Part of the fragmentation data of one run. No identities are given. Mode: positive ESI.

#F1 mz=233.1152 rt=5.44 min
m/z, Relative intensity
112.953, 67
129.109, 61
175.032, 59
188.019, 94
190.100, 65
197.129, 69
210.147, 63
211.996, 61
224.061, 115
233.113, 999

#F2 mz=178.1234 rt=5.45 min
m/z, Relative intensity
81.072, 153
98.978, 176
119.049, 101
131.004, 150
136.051, 150
137.018, 138
142.063, 112
162.081, 109
162.120, 131
178.124, 999

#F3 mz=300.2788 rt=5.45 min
m/z, Relative intensity
134.070, 81
140.144, 289
178.890, 99
192.989, 84
225.971, 93
235.166, 111
253.129, 84
259.121, 99
275.205, 87
300.279, 999

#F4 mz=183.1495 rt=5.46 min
m/z, Relative intensity
113.964, 175
131.979, 121
141.963, 235
142.974, 111
156.139, 999
158.972, 161
159.971, 141
160.999, 182
163.965, 114
183.151, 626

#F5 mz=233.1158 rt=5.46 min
m/z, Relative intensity
83.021, 68
85.102, 75
130.963, 82
131.001, 105
162.991, 116
192.970, 109
197.073, 92
211.008, 82
214.990, 75
233.117, 999

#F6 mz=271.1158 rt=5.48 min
m/z, Relative intensity
130.963, 99
170.994, 88
186.972, 99
187.981, 92
195.012, 99
211.207, 99
227.969, 92
229.002, 271
248.974, 149
271.114, 999

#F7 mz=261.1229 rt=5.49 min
m/z, Relative intensity
98.978, 868
140.003, 966
158.997, 786
177.012, 688
195.013, 999
197.017, 475
206.976, 573
228.094, 590
241.014, 557
249.990, 540

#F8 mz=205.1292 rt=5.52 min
m/z, Relative intensity
115.000, 129
128.988, 187
146.110, 132
153.006, 151
163.120, 118
183.021, 158
186.020, 169
196.115, 136
202.027, 136
205.129, 999

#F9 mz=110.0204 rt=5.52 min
m/z, Relative intensity
86.009, 278
87.004, 999
88.000, 214
95.010, 207
96.009, 614
99.016, 400
99.951, 257
106.015, 257

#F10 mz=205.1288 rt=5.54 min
m/z, Relative intensity
75.026, 71
87.045, 73
98.975, 95
121.101, 84
163.121, 119
163.975, 133
168.001, 65
187.116, 304
195.028, 98
205.126, 999

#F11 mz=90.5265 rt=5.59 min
m/z, Relative intensity
79.022, 349
79.520, 102
87.005, 999
87.502, 136
88.023, 383
88.521, 140

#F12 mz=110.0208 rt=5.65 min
m/z, Relative intensity
87.003, 999
96.010, 492
98.999, 200
99.011, 269

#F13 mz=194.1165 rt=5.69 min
m/z, Relative intensity
83.024, 69
129.992, 94
135.045, 365
144.098, 72
159.008, 86
162.074, 97
171.994, 72
172.974, 77
182.061, 83
194.119, 999

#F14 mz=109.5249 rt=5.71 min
m/z, Relative intensity
77.008, 197
86.006, 464
87.005, 999
87.060, 225
96.008, 492
98.951, 239
99.013, 267
99.954, 260
101.014, 204
106.016, 204

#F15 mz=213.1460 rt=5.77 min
m/z, Relative intensity
149.960, 110
156.004, 200
167.012, 96
172.019, 152
172.974, 110
182.070, 127
188.916, 84
189.081, 82
194.981, 87
213.146, 999

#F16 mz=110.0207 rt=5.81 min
m/z, Relative intensity
78.000, 462
87.005, 999
96.007, 165
96.031, 152
98.013, 186
98.977, 158
99.011, 344
99.946, 131
100.032, 76
108.020, 200

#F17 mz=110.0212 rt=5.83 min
m/z, Relative intensity
82.998, 847
86.921, 652
87.004, 630
88.023, 586
96.009, 999
98.013, 739
98.949, 565
99.012, 739
108.018, 456
110.021, 478

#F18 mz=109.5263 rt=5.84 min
m/z, Relative intensity
77.000, 99
87.005, 999
96.008, 235
98.012, 142
99.948, 56

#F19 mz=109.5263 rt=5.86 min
m/z, Relative intensity
78.000, 302
87.005, 999
88.007, 134
96.009, 466
97.009, 155
99.967, 63

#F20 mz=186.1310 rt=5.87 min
m/z, Relative intensity
98.977, 191
144.987, 138
145.102, 185
146.019, 155
163.115, 999
164.029, 212
164.065, 136
164.118, 203
181.126, 429
186.130, 348

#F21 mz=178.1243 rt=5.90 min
m/z, Relative intensity
97.994, 52
98.059, 54
111.066, 39
116.985, 58
117.072, 47
119.049, 84
133.069, 45
146.024, 73
163.096, 41
178.122, 999

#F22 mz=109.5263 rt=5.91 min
m/z, Relative intensity
78.001, 270
82.996, 438
87.005, 999
88.990, 314
96.008, 842

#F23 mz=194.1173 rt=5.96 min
m/z, Relative intensity
83.018, 74
135.045, 256
136.091, 63
149.008, 58
153.981, 124
155.045, 90
168.946, 63
170.988, 55
177.027, 84
194.120, 999

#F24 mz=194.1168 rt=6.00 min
m/z, Relative intensity
111.081, 120
135.047, 184
149.015, 113
149.036, 128
161.098, 135
164.080, 154
175.010, 158
178.994, 105
181.911, 109
194.119, 999

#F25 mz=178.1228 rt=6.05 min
m/z, Relative intensity
113.036, 85
116.986, 63
119.052, 106
128.005, 78
135.924, 63
139.984, 75
159.020, 87
167.046, 78
169.058, 106
178.124, 999

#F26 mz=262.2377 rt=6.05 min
m/z, Relative intensity
177.010, 86
190.945, 96
194.161, 113
200.980, 148
209.039, 106
214.224, 113
215.236, 120
240.083, 130
240.944, 124
262.236, 999

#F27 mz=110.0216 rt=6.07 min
m/z, Relative intensity
77.998, 476
87.006, 936
89.012, 587
95.010, 999
96.011, 539
97.013, 222
100.032, 412

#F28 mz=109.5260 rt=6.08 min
m/z, Relative intensity
77.002, 453
78.000, 261
79.018, 277
85.997, 261
87.004, 999
88.022, 200
90.008, 254
95.011, 200
96.010, 899
104.015, 192

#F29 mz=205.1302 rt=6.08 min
m/z, Relative intensity
83.064, 157
107.083, 123
139.011, 140
162.973, 110
176.968, 119
179.190, 169
181.993, 288
187.113, 135
193.102, 182
205.133, 999

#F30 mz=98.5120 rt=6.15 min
m/z, Relative intensity
78.000, 705
87.004, 999
96.009, 646

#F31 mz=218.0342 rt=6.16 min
m/z, Relative intensity
86.060, 520
98.980, 520
128.097, 874
135.930, 708
150.008, 541
158.018, 541
176.975, 645
194.981, 999
195.011, 708
209.042, 603

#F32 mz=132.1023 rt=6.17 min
m/z, Relative intensity
75.010, 128
86.096, 999
113.965, 278
115.956, 79
132.104, 710

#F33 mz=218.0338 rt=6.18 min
m/z, Relative intensity
134.962, 599
137.080, 724
159.014, 874
170.987, 824
177.018, 799
181.934, 424
192.002, 999
194.981, 500
195.997, 824
207.011, 624

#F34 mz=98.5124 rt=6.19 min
m/z, Relative intensity
88.023, 709
89.005, 677
96.011, 999

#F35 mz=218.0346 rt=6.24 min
m/z, Relative intensity
145.106, 638
163.117, 574
167.026, 808
171.989, 701
174.988, 616
185.021, 574
194.042, 680
195.027, 999
200.151, 659
213.009, 616

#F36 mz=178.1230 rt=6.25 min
m/z, Relative intensity
81.070, 112
94.901, 126
116.985, 126
119.048, 216
124.991, 79
131.086, 87
138.139, 94
164.016, 115
166.047, 97
178.125, 999

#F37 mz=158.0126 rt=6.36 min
m/z, Relative intensity
98.981, 999
116.989, 785
138.973, 963
153.972, 464

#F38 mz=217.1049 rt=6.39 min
m/z, Relative intensity
116.985, 97
120.999, 97
132.958, 133
158.154, 252
173.998, 78
174.953, 78
176.024, 64
192.967, 130
206.956, 89
217.105, 999

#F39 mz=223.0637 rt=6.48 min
m/z, Relative intensity
98.975, 89
101.944, 101
112.995, 140
157.121, 117
178.042, 114
180.944, 89
180.987, 114
207.032, 777
209.013, 238
223.064, 999

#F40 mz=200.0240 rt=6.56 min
m/z, Relative intensity
98.975, 999
129.947, 136
134.987, 204
158.012, 332
172.136, 145
176.029, 166
177.013, 293
178.064, 153
183.152, 128
197.092, 140

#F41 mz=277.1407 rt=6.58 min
m/z, Relative intensity
148.899, 101
157.953, 148
184.029, 109
194.007, 113
203.008, 156
211.989, 101
222.859, 140
253.016, 121
275.112, 133
277.143, 999

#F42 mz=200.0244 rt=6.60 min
m/z, Relative intensity
98.976, 999
116.986, 242
157.972, 145
158.011, 211
158.041, 141
159.003, 282
175.982, 295
178.082, 180
182.997, 150
195.019, 220

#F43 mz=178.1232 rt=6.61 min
m/z, Relative intensity
98.975, 84
135.990, 76
152.970, 84
155.930, 76
156.964, 65
159.026, 131
161.003, 109
167.070, 122
171.035, 79
178.124, 999

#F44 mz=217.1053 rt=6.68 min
m/z, Relative intensity
83.024, 161
97.989, 147
133.967, 189
154.977, 180
171.017, 147
175.037, 147
193.027, 166
199.103, 157
215.087, 143
217.103, 999

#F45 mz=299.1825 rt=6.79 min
m/z, Relative intensity
131.047, 133
178.997, 162
179.022, 100
180.984, 117
198.044, 108
202.955, 154
263.994, 137
286.030, 100
296.113, 104
299.182, 999

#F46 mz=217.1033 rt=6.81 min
m/z, Relative intensity
81.069, 129
132.960, 118
152.966, 106
155.138, 106
158.014, 133
176.973, 129
176.990, 160
191.974, 133
211.005, 84
217.106, 999

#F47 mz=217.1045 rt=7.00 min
m/z, Relative intensity
80.951, 100
111.044, 103
135.927, 138
151.869, 113
158.012, 153
169.986, 166
174.947, 135
194.993, 122
210.080, 135
217.103, 999

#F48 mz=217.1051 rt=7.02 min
m/z, Relative intensity
98.971, 141
124.992, 145
130.989, 136
158.992, 163
169.947, 145
201.113, 136
202.143, 194
204.115, 145
209.979, 145
217.103, 999

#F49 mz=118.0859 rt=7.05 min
m/z, Relative intensity
91.052, 117
98.986, 81
104.933, 97
115.034, 109
118.084, 999

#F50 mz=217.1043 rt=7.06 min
m/z, Relative intensity
76.879, 164
140.003, 119
150.963, 141
173.992, 146
175.033, 137
176.032, 150
192.999, 168
195.003, 137
197.027, 141
217.105, 999

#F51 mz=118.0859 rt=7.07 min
m/z, Relative intensity
117.075, 66
117.959, 69
118.086, 999
118.121, 83

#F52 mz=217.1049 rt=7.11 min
m/z, Relative intensity
133.931, 154
135.001, 213
140.008, 145
148.088, 137
170.960, 158
173.983, 256
193.079, 209
200.095, 154
211.030, 154
217.103, 999

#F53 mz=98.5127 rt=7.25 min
m/z, Relative intensity
87.005, 999
88.006, 434
96.010, 608
97.011, 304

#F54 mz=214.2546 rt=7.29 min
m/z, Relative intensity
82.945, 144
133.934, 144
142.952, 169
158.946, 149
177.161, 174
189.982, 209
191.099, 169
191.973, 278
194.119, 169
214.253, 999

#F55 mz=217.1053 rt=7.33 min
m/z, Relative intensity
140.996, 73
152.971, 64
158.013, 153
173.985, 75
186.084, 110
193.002, 101
193.020, 78
194.977, 130
212.995, 105
217.105, 999

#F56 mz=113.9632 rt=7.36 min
m/z, Relative intensity
81.012, 95
99.008, 117
113.964, 999

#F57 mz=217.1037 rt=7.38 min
m/z, Relative intensity
134.965, 106
146.997, 99
148.006, 113
151.933, 145
153.941, 106
158.012, 198
158.999, 149
171.024, 205
199.117, 149
217.103, 999

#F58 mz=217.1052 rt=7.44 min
m/z, Relative intensity
100.992, 128
146.996, 111
159.003, 128
169.992, 136
171.998, 132
173.982, 136
174.979, 128
178.140, 132
210.919, 120
217.104, 999

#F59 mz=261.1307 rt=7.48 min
m/z, Relative intensity
140.126, 129
140.994, 107
157.970, 102
159.997, 102
177.006, 142
219.007, 133
223.027, 102
231.022, 111
251.088, 209
261.130, 999

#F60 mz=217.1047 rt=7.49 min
m/z, Relative intensity
98.977, 95
150.920, 67
151.031, 101
158.015, 171
163.113, 81
171.946, 87
174.951, 151
184.131, 76
192.968, 73
217.105, 999

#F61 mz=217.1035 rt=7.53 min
m/z, Relative intensity
135.925, 149
144.093, 140
149.994, 145
151.939, 140
175.996, 145
176.026, 140
185.107, 230
202.993, 132
213.954, 187
217.104, 999

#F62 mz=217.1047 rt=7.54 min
m/z, Relative intensity
132.961, 130
133.928, 135
151.942, 209
163.977, 148
166.061, 174
176.096, 143
177.177, 204
181.027, 143
185.043, 143
217.105, 999

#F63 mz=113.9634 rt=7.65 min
m/z, Relative intensity
81.016, 206
90.951, 186
99.007, 137
102.009, 152
113.963, 999

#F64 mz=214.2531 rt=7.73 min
m/z, Relative intensity
130.986, 67
131.931, 50
140.898, 91
143.996, 50
155.011, 67
173.970, 70
191.969, 98
206.183, 87
208.033, 57
214.256, 999

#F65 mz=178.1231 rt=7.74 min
m/z, Relative intensity
94.902, 109
102.948, 109
119.044, 159
135.927, 305
155.920, 84
158.988, 113
163.135, 125
169.953, 117
173.008, 96
178.120, 999

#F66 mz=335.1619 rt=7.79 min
m/z, Relative intensity
126.973, 182
156.890, 265
232.130, 182
243.069, 189
256.841, 189
271.954, 210
277.926, 230
294.923, 217
314.892, 238
335.159, 999

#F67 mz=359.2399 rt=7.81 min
m/z, Relative intensity
157.904, 127
184.962, 127
208.871, 115
224.848, 135
284.995, 119
289.970, 147
294.943, 111
317.991, 127
330.867, 139
359.238, 999

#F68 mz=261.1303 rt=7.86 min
m/z, Relative intensity
98.975, 72
139.051, 76
158.996, 85
191.876, 79
193.992, 72
194.999, 82
195.992, 88
197.969, 76
246.059, 104
261.130, 999

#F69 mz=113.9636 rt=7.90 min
m/z, Relative intensity
82.021, 129
85.994, 129
90.951, 94
91.002, 145
92.946, 102
93.030, 141
100.944, 165
102.006, 98
113.965, 999

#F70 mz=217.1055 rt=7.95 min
m/z, Relative intensity
117.072, 86
133.977, 86
150.975, 144
151.929, 113
156.895, 86
174.948, 132
176.973, 89
192.975, 159
194.081, 95
217.106, 999

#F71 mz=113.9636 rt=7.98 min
m/z, Relative intensity
89.952, 80
90.000, 80
91.000, 106
98.017, 40
99.019, 123
108.012, 96
108.958, 83
110.013, 96
113.964, 999

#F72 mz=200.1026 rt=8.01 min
m/z, Relative intensity
116.975, 183
116.988, 204
156.078, 289
165.086, 425
168.080, 625
175.987, 480
177.001, 187
177.087, 863
186.092, 999
198.104, 625

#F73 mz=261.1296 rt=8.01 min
m/z, Relative intensity
158.995, 103
168.978, 118
175.028, 91
176.025, 80
196.978, 84
197.048, 68
218.857, 122
239.059, 137
249.970, 140
261.132, 999

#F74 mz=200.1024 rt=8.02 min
m/z, Relative intensity
147.074, 260
156.076, 265
159.971, 184
165.085, 478
168.081, 188
177.088, 645
177.988, 188
186.090, 999
189.095, 256
198.105, 401

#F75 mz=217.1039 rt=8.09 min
m/z, Relative intensity
92.950, 89
117.957, 83
132.967, 74
133.915, 80
133.931, 151
133.977, 126
158.091, 89
161.980, 96
194.113, 108
217.104, 999

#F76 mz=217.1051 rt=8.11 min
m/z, Relative intensity
135.927, 227
140.997, 71
176.015, 71
176.952, 145
177.035, 80
192.972, 67
193.986, 67
194.991, 69
198.915, 162
217.105, 999

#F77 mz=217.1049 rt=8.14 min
m/z, Relative intensity
100.994, 75
128.984, 68
132.978, 88
133.934, 109
151.943, 73
171.986, 81
174.962, 96
175.107, 101
176.956, 140
217.104, 999

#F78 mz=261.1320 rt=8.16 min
m/z, Relative intensity
89.053, 117
173.003, 121
182.935, 138
187.004, 121
189.091, 108
194.913, 143
200.867, 147
213.974, 156
214.866, 130
261.132, 999

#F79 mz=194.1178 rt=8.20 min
m/z, Relative intensity
89.062, 555
114.954, 349
135.004, 428
135.046, 999
144.999, 444
151.942, 507
156.005, 555
159.008, 285
160.959, 349
174.904, 476

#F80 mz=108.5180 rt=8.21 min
m/z, Relative intensity
87.002, 121
89.007, 87
89.509, 223
95.512, 102
96.514, 87
97.514, 102
98.015, 74
98.512, 999
99.512, 93

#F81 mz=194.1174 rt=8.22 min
m/z, Relative intensity
120.080, 88
135.046, 578
146.999, 97
171.960, 91
172.968, 107
174.996, 97
191.000, 110
191.029, 81
192.114, 114
194.119, 999

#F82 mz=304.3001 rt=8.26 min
m/z, Relative intensity
114.063, 225
142.131, 240
159.922, 150
207.149, 205
212.237, 480
213.247, 220
238.867, 180
247.087, 165
247.820, 175
304.304, 999

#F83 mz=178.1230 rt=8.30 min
m/z, Relative intensity
119.048, 152
125.965, 139
132.948, 69
135.929, 89
136.881, 73
136.924, 102
144.001, 69
150.067, 86
167.028, 175
178.124, 999

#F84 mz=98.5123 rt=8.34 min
m/z, Relative intensity
78.001, 357
87.003, 999
88.007, 311
96.009, 513

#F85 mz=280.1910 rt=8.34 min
m/z, Relative intensity
152.106, 32
156.890, 27
174.903, 66
194.083, 78
195.091, 62
223.929, 32
224.126, 254
225.129, 77
233.942, 29
280.192, 999

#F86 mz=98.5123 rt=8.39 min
m/z, Relative intensity
87.004, 999
96.009, 412
97.011, 203

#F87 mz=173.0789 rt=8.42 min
m/z, Relative intensity
100.992, 141
131.926, 186
133.931, 171
149.941, 93
154.962, 97
158.950, 111
167.958, 104
167.986, 111
170.990, 156
173.081, 999

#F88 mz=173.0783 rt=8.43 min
m/z, Relative intensity
125.966, 172
131.025, 111
131.963, 122
132.936, 101
132.956, 257
133.928, 145
149.941, 172
161.035, 138
169.998, 135
173.078, 999

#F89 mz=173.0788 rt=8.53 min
m/z, Relative intensity
126.970, 99
131.930, 182
133.936, 151
137.965, 104
142.022, 138
144.954, 112
149.941, 104
150.945, 117
164.215, 108
173.079, 999

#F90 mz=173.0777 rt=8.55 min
m/z, Relative intensity
113.132, 149
113.967, 121
115.042, 140
118.016, 117
128.949, 145
149.941, 196
153.959, 243
154.967, 168
165.003, 168
173.078, 999

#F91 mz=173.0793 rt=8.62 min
m/z, Relative intensity
102.950, 92
125.966, 103
131.929, 243
148.941, 111
149.000, 107
149.944, 173
151.017, 103
153.960, 125
156.977, 111
173.079, 999

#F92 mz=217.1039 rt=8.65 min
m/z, Relative intensity
133.959, 64
135.930, 73
151.941, 70
169.956, 115
173.098, 112
175.902, 73
176.956, 86
192.971, 64
210.919, 88
217.105, 999

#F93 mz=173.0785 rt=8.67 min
m/z, Relative intensity
79.048, 94
93.069, 117
131.928, 242
143.975, 94
149.938, 300
149.965, 74
155.106, 82
155.974, 156
173.081, 999

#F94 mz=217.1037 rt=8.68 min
m/z, Relative intensity
98.981, 102
133.929, 114
153.937, 202
163.993, 137
174.959, 230
176.950, 165
194.000, 94
205.125, 108
205.983, 114
217.103, 999

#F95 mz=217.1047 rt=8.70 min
m/z, Relative intensity
80.949, 78
123.083, 122
132.956, 112
176.955, 106
183.208, 137
193.011, 87
193.982, 115
210.927, 81
212.024, 140
217.104, 999

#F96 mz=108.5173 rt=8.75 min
m/z, Relative intensity
86.007, 999
87.004, 940
88.003, 676
96.008, 852
99.982, 529
100.013, 705

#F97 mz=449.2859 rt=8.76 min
m/z, Relative intensity
171.067, 91
190.863, 113
199.090, 97
330.801, 120
343.986, 120
362.714, 107
383.099, 97
423.155, 84
434.980, 116
449.286, 999

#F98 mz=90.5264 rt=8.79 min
m/z, Relative intensity
77.993, 105
79.018, 202
87.004, 999
88.003, 121
88.020, 61

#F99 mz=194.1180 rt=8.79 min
m/z, Relative intensity
89.058, 111
107.081, 77
109.067, 108
134.066, 80
135.042, 274
152.940, 114
170.942, 80
172.055, 95
182.105, 80
194.119, 999

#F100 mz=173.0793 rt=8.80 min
m/z, Relative intensity
90.909, 128
129.012, 100
130.057, 87
131.931, 336
137.971, 143
143.093, 96
149.939, 152
159.935, 112
167.968, 106
173.080, 999

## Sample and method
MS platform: maXis
This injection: run type: blank
Dataset: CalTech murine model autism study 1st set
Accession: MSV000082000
